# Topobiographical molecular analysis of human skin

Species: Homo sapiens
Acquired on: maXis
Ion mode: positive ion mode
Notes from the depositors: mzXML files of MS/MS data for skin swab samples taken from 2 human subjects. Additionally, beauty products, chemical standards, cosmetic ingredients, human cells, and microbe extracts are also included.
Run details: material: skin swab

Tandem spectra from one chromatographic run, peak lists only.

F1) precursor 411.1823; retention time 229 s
15-100%: 217.083, 218.085
0-15%: 105.030, 185.120, 186.114, 193.023, 196.057, 197.127, 202.028, 219.086, 220.105, 223.080, 224.076, 227.128, 235.102, 237.196, 243.062, 263.159, 266.145, 305.057, 314.053, 409.264

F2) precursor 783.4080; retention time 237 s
15-100%: 365.111, 457.278, 459.292, 619.334, 621.348, 783.396
0-15%: 106.045, 111.039, 203.062, 238.097, 279.160, 284.128, 365.023, 366.113, 419.296, 458.287, 497.992, 587.282, 622.345, 623.351, 623.690, 780.960

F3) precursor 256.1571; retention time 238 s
15-100%: 105.034, 163.076
0-15%: 110.109, 123.043, 147.118, 154.137, 159.138, 163.037, 163.105, 164.078, 174.984, 177.129, 178.996, 187.168, 189.121, 194.218, 215.199, 236.172, 237.111, 237.138, 238.147, 253.126

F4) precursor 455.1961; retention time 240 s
15-100%: 455.190
0-15%: 111.118, 141.115, 165.088, 171.030, 191.116, 207.061, 238.076, 243.140, 245.137, 262.112, 284.095, 285.272, 297.228, 326.304, 333.066, 367.167, 371.030, 408.255, 435.220, 452.270, 453.212

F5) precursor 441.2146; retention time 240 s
15-100%: 139.974, 153.989, 180.083, 188.072, 192.971, 205.072, 209.080, 231.082, 232.129, 249.150, 259.162, 264.111, 291.192, 331.059, 343.155, 354.227, 387.156, 416.236, 427.259, 438.297, 439.235, 439.289

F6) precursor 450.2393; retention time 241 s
15-100%: 433.207, 434.211
0-15%: 95.086, 111.046, 113.061, 115.055, 127.075, 155.068, 165.061, 197.013, 215.175, 228.135, 251.098, 261.109, 262.115, 278.095, 389.185, 393.226, 396.269, 408.299, 411.282, 435.214

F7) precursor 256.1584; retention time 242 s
15-100%: 105.034, 163.076, 164.080, 239.126
0-15%: 95.088, 117.091, 118.090, 119.086, 125.054, 127.112, 129.074, 129.090, 135.107, 139.082, 177.154, 191.059, 204.949, 214.138, 219.207, 221.151, 237.225

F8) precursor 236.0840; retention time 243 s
15-100%: 105.033, 117.091, 163.076
0-15%: 98.034, 123.044, 123.114, 134.944, 173.077, 181.128, 217.119, 218.104, 219.168, 223.014, 234.126, 236.087

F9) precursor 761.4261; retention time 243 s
15-100%: 383.277, 401.288, 402.290, 419.299, 420.303, 437.310, 438.312
0-15%: 129.055, 133.066, 165.077, 189.091, 261.109, 289.130, 355.109, 384.284, 402.371, 403.309, 421.183, 443.265, 501.272, 531.887, 535.323

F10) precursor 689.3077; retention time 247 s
15-100%: 689.300
0-15%: 105.030, 121.097, 179.103, 191.075, 211.126, 259.142, 304.133, 325.185, 349.211, 351.224, 353.225, 404.744, 433.198, 436.311, 451.241, 473.158, 473.201, 541.319, 541.995, 562.236, 653.186

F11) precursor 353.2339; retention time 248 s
15-100%: 351.212, 353.230
0-15%: 95.074, 137.098, 213.133, 219.098, 249.144, 268.971, 301.169, 311.194, 312.125, 335.222, 351.177

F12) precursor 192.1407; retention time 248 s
15-100%: 119.049, 135.118, 192.138
0-15%: 91.053, 93.070, 94.071, 95.051, 95.086, 100.078, 105.028, 107.086, 120.053, 125.094, 128.060, 133.110, 144.083, 167.973, 175.092
